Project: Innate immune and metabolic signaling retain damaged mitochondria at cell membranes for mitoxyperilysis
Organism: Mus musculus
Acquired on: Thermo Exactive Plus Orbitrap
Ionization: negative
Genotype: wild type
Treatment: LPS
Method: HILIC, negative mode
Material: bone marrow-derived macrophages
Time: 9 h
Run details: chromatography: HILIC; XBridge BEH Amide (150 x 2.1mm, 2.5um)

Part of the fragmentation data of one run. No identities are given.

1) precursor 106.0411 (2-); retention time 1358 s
64.019 9
64.187 1
65.014 10
69.601 1
72.970 1
76.160 1
98.988 1
104.535 1
106.041 100
115.532 1
121.510 1

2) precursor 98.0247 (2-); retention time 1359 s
51.115 2
58.752 2
68.497 2
70.029 2
70.498 2
73.221 2
74.236 2
78.959 2
79.387 2
79.963 2
83.339 2
85.051 2
87.097 1
88.370 2
91.906 2
98.025 100
109.677 2
109.700 2
118.372 2

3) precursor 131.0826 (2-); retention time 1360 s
83.061 1
85.066 1
87.045 3
113.072 1
131.083 100

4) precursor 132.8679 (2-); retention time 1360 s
71.013 22
72.993 6
89.024 5
115.004 54
132.868 100

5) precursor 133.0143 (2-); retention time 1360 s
71.013 41
72.993 9
89.024 7
115.004 100
133.014 47

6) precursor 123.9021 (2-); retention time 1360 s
82.041 1
123.902 100

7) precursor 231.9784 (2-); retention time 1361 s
59.013 100
187.989 10

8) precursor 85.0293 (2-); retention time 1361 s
55.447 3
58.099 3
58.904 3
65.123 3
67.818 4
85.029 100
87.459 3
91.162 4
94.132 4

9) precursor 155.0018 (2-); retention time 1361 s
52.356 6
59.013 12
77.906 7
78.959 44
81.483 8
85.117 7
85.562 7
86.703 8
96.970 100
107.945 8
109.997 7
111.045 10
116.362 9
117.840 7
117.982 8
133.961 9
151.503 8
164.073 8
165.418 7

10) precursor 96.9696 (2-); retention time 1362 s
78.959 100
96.970 22

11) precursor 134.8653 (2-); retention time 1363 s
61.651 1
75.008 1
117.008 1
134.865 100

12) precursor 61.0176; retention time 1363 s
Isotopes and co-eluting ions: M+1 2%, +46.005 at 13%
60.988 1
61.018 100
